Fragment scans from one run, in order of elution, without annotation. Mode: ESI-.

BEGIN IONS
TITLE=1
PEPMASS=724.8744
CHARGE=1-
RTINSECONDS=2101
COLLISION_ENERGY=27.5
91.9727 100
91.9784 87
110.9511 71
112.9876 90
248.9600 76
376.2066 67
390.1826 69
514.0156 80
554.6675 65
579.1816 81
END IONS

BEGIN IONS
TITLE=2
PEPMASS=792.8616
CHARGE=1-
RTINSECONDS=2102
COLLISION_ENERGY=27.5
64.0949 20
91.9744 100
112.9872 61
180.9728 33
248.9607 41
337.4136 25
408.9297 26
418.8508 24
425.4483 28
671.9599 29
END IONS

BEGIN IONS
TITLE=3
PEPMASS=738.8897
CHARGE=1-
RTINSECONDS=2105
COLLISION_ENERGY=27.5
91.9729 100
91.9790 58
112.9881 48
115.0899 30
134.9883 31
572.9902 37
666.9057 39
END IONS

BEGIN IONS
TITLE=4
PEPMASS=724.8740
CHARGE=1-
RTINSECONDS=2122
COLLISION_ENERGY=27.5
91.9736 100
93.1206 34
112.9876 50
248.9616 36
315.2320 32
368.0689 36
396.7843 37
636.5977 41
678.9448 40
END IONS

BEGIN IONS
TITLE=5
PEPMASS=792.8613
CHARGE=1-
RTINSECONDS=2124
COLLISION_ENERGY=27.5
91.9759 100
112.9870 52
180.9732 30
248.9610 91
631.4973 29
END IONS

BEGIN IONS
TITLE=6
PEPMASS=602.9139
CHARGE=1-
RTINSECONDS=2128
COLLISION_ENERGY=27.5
91.9736 100
91.9789 33
112.9869 57
196.2398 35
220.9743 34
266.3216 39
END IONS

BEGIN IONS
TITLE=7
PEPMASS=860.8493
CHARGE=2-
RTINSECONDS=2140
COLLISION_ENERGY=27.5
132.1464 14
132.4351 14
173.2534 15
180.9735 20
193.8673 17
201.0911 17
201.5739 18
205.5156 20
248.9595 100
299.6953 19
316.9485 57
721.0013 25
834.3279 22
1290.1747 28
END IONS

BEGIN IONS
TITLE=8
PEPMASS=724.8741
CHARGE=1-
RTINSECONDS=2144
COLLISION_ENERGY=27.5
74.8875 39
91.9774 100
112.9873 44
248.9605 69
710.1196 62
END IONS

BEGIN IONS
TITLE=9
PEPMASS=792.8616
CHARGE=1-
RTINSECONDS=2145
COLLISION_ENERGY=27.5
91.9742 100
91.9795 28
112.9876 32
248.9615 62
355.3154 29
667.7512 30
END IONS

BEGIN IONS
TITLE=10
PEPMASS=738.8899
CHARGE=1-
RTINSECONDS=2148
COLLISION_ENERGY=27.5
91.9749 100
189.0849 26
191.2065 25
327.2089 24
333.0874 26
349.6797 28
528.3162 24
529.8035 24
END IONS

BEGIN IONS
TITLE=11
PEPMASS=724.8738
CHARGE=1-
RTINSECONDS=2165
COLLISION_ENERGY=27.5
91.9733 100
91.9785 63
112.9873 79
122.8831 30
180.9746 39
248.9611 45
411.8810 38
470.2091 42
551.8124 41
END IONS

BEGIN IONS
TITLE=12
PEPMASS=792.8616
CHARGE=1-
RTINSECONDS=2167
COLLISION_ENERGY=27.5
91.9711 41
91.9769 100
100.1242 23
112.9870 67
207.8529 28
248.9596 40
340.2569 26
716.7469 30
END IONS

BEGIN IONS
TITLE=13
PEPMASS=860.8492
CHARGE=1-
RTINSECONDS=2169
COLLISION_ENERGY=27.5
59.9479 26
65.9241 25
91.9734 100
112.9873 83
180.9738 54
248.9612 96
298.1194 40
330.1648 31
629.0970 36
712.2350 36
812.8734 39
817.7194 45
END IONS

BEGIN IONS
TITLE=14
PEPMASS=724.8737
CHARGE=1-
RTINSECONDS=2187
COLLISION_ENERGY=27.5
76.0571 21
91.9759 100
112.9873 37
114.0617 21
144.8821 22
179.0885 23
240.9757 25
353.3448 23
462.4183 30
END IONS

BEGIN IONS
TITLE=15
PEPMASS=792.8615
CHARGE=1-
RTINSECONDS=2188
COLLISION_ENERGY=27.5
55.9136 24
78.0713 26
91.9716 34
91.9769 100
112.9873 74
125.8584 27
180.9740 44
248.9610 65
492.4519 30
END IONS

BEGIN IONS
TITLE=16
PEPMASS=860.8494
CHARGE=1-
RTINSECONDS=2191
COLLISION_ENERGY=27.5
80.0085 19
91.9711 37
91.9764 100
112.9871 56
192.9356 24
248.9605 75
END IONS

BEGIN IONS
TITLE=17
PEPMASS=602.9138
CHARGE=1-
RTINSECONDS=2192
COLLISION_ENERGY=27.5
59.9923 33
72.9586 38
91.9772 100
93.9653 47
110.0549 45
112.9868 80
171.0649 48
185.1604 49
251.3093 47
END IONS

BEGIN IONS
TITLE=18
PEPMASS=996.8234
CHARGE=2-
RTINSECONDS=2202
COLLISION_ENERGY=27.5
180.9742 14
248.9608 84
248.9832 9
316.9474 100
384.9341 52
425.5711 8
452.9268 27
475.8487 10
520.9137 10
522.3654 8
618.0611 9
977.2418 9
1193.8005 10
1879.9238 11
END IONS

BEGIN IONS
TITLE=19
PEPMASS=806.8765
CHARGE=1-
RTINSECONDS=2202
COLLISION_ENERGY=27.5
58.0269 21
64.8843 26
80.9770 22
91.9765 100
112.9871 51
180.9746 26
248.9608 61
572.8818 26
END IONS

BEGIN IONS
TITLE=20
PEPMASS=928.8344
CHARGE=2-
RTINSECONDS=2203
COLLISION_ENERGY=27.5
160.5936 5
180.9739 15
244.2526 5
248.9605 100
301.0072 5
316.9481 87
357.6633 6
384.9371 32
452.9233 15
717.9025 8
753.3017 7
763.3041 6
1501.0651 8
1780.8923 9
END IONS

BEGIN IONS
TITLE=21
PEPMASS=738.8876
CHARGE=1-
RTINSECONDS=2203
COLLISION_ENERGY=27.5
91.0869 15
91.9751 100
112.9874 46
160.8442 16
180.9747 28
181.0459 16
248.9614 46
368.2011 20
467.0684 19
END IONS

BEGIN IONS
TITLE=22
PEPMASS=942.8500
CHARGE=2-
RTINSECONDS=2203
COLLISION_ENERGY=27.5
180.9736 23
248.9607 100
262.9771 21
316.9468 81
330.9645 36
384.9348 19
398.9515 25
466.9424 14
474.3524 15
497.0291 14
513.8599 15
688.9133 15
958.2576 14
1405.5905 17
END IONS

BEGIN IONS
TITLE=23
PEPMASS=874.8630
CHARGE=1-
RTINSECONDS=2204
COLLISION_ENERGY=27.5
91.9753 100
112.9870 53
180.9749 30
248.9609 61
262.9773 24
337.6537 22
379.2852 20
399.8467 20
END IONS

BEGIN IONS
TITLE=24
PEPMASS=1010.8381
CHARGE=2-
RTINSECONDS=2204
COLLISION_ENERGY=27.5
176.8039 9
180.9738 23
248.9610 89
258.1750 10
262.9773 13
316.9485 100
330.9633 29
357.2289 13
365.8875 13
384.9360 42
398.9501 33
452.9265 24
466.9385 14
960.4262 17
END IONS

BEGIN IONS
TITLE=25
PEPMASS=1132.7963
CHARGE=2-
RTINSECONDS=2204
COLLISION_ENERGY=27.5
180.9734 20
248.9609 100
316.9480 93
384.9352 79
452.9240 57
469.6510 12
520.9093 37
588.8950 30
724.8777 24
770.7368 13
924.9687 14
1243.4464 14
1302.6235 14
1905.9337 20
END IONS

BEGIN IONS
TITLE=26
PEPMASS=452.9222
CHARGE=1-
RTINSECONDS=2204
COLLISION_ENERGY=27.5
79.0159 9
91.9725 29
91.9784 20
92.9927 10
112.9871 100
180.9736 16
311.6721 10
END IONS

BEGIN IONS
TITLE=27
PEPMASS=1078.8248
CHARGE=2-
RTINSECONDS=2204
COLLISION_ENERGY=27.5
248.9605 94
262.9771 20
316.9487 100
330.9646 36
384.9359 55
398.9507 22
452.9234 38
466.9387 21
520.9097 21
647.0056 18
758.0483 16
1515.0378 23
1943.5052 21
2011.8510 24
END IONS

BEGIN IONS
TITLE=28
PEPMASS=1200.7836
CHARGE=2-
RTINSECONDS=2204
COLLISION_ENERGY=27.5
180.9745 23
248.9608 84
316.9478 100
347.5147 13
384.9367 70
452.9249 49
510.4454 14
520.9077 27
588.8970 25
656.8868 20
853.3273 14
1133.5339 16
1904.5781 16
2383.4143 20
END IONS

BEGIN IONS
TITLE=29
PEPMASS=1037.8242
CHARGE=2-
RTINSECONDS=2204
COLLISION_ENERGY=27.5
223.3102 31
231.5215 34
240.3647 36
248.9611 100
275.3826 42
297.1927 42
316.9470 77
356.7426 39
384.9333 74
452.9219 67
588.8967 55
802.2469 54
1409.2108 55
1722.3774 65
END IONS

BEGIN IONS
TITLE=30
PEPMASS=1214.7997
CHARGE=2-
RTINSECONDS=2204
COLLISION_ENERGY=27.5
180.9746 22
248.9600 100
316.9481 82
330.9655 25
384.9339 54
423.2518 19
452.9236 30
466.9406 24
520.9105 34
521.5851 21
534.9271 25
602.9137 21
673.7701 22
719.5045 24
END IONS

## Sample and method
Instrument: Thermo Q Exactive Orbitrap
Study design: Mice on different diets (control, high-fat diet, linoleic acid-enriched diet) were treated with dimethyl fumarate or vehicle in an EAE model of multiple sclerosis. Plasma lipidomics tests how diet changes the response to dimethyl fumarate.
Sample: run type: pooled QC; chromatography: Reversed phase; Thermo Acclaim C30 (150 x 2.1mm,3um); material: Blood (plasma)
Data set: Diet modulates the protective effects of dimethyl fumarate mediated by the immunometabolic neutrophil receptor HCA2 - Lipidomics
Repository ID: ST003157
